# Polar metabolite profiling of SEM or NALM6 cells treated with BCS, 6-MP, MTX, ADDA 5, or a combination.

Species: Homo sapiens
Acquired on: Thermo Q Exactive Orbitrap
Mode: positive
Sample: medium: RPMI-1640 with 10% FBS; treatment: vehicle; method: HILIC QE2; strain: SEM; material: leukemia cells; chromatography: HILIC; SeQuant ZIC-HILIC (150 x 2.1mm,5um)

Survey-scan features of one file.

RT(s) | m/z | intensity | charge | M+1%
121 | 117.102 | 2.1e5 | - | -
121 | 255.159 | 2.0e5 | - | -
121 | 237.185 | 2.0e5 | - | -
121 | 133.079 | 1.6e5 | - | -
123 | 72.068 | 9.0e5 | - | -
123 | 126.087 | 2.6e5 | - | -
123 | 203.112 | 1.6e5 | - | -
123 | 171.088 | 1.4e5 | - | -
123 | 135.055 | 1.3e5 | - | -
124 | 251.185 | 8.5e5 | - | -
124 | 229.199 | 2.6e5 | - | -
124 | 236.114 | 2.2e5 | - | -
124 | 117.091 | 1.4e5 | - | -
126 | 73.076 | 6.0e5 | - | -
126 | 130.061 | 3.0e5 | - | -
126 | 154.061 | 2.3e5 | - | -
126 | 222.098 | 2.0e5 | - | -
126 | 180.088 | 1.9e5 | - | -
127 | 112.050 | 1.5e6 | - | -
127 | 107.060 | 1.4e6 | - | -
127 | 797.622 | 1.4e6 | - | -
127 | 434.311 | 1.4e6 | - | -
127 | 84.509 | 1.2e6 | - | -
127 | 522.355 | 1.2e6 | 1 | 36
127 | 100.087 | 1.1e6 | - | -
127 | 766.571 | 1.1e6 | - | -
127 | 814.629 | 9.5e5 | - | -
127 | 118.065 | 9.3e5 | - | -
127 | 114.037 | 8.7e5 | - | -
127 | 763.596 | 7.6e5 | - | -
127 | 420.331 | 6.7e5 | - | -
127 | 296.131 | 6.7e5 | - | -
127 | 838.627 | 6.6e5 | - | -
127 | 774.634 | 6.5e5 | - | -
127 | 792.588 | 6.4e5 | - | -
127 | 772.618 | 6.4e5 | - | -
127 | 84.056 | 6.3e5 | - | -
127 | 544.340 | 6.1e5 | - | -
127 | 857.585 | 5.9e5 | - | -
127 | 119.086 | 5.7e5 | - | -
127 | 99.068 | 5.7e5 | - | -
127 | 745.555 | 4.9e5 | - | -
127 | 357.087 | 4.8e5 | - | -
127 | 356.013 | 4.2e5 | - | -
127 | 860.612 | 4.2e5 | - | -
127 | 318.053 | 4.0e5 | - | -
127 | 358.367 | 3.8e5 | - | -
127 | 380.164 | 3.8e5 | - | -
127 | 250.063 | 3.7e5 | - | -
127 | 193.159 | 3.2e5 | - | -
127 | 242.175 | 2.9e5 | - | -
127 | 295.211 | 2.8e5 | - | -
127 | 546.355 | 2.7e5 | - | -
127 | 473.083 | 2.7e5 | - | -
127 | 211.169 | 2.6e5 | - | -
127 | 494.324 | 2.3e5 | - | -
127 | 167.106 | 2.2e5 | - | -
127 | 225.196 | 2.0e5 | - | -
127 | 154.080 | 1.8e5 | - | -
127 | 97.040 | 1.6e5 | - | -
129 | 184.073 | 1.6e6 | - | -
129 | 403.124 | 5.6e5 | - | -
129 | 216.196 | 2.8e5 | - | -
129 | 105.045 | 2.6e5 | - | -
129 | 776.554 | 2.3e5 | - | -
129 | 91.054 | 2.0e5 | - | -
129 | 471.071 | 1.9e5 | - | -
129 | 238.130 | 1.5e5 | - | -
132 | 772.582 | 9.9e5 | - | -
132 | 837.617 | 9.3e5 | - | -
132 | 707.540 | 8.4e5 | - | -
132 | 309.126 | 6.5e5 | - | -
132 | 756.551 | 6.0e5 | - | -
132 | 718.536 | 6.0e5 | - | -
132 | 831.571 | 5.8e5 | - | -
132 | 181.159 | 4.6e5 | - | -
132 | 90.066 | 4.0e5 | - | -
132 | 209.154 | 3.6e5 | - | -
132 | 266.172 | 3.5e5 | - | -
132 | 138.128 | 2.9e5 | - | -
132 | 124.112 | 2.3e5 | - | -
132 | 252.098 | 2.0e5 | - | -
132 | 822.597 | 1.9e5 | - | -
132 | 173.082 | 1.9e5 | - | -
132 | 781.590 | 1.8e5 | - | -
132 | 664.456 | 1.7e5 | - | -
132 | 887.561 | 1.6e5 | - | -
133 | 752.556 | 1.7e6 | 1 | 47
133 | 380.036 | 1.4e6 | - | -
133 | 122.096 | 1.4e6 | 1 | 12
133 | 795.607 | 1.0e6 | - | -
133 | 790.620 | 9.7e5 | - | -
133 | 744.552 | 9.6e5 | - | -
133 | 774.597 | 9.3e5 | - | -
133 | 208.169 | 7.4e5 | - | -
133 | 163.148 | 6.6e5 | - | -
133 | 388.253 | 6.3e5 | - | -
133 | 813.681 | 5.8e5 | - | -
133 | 276.195 | 4.8e5 | - | -
133 | 330.053 | 4.8e5 | - | -
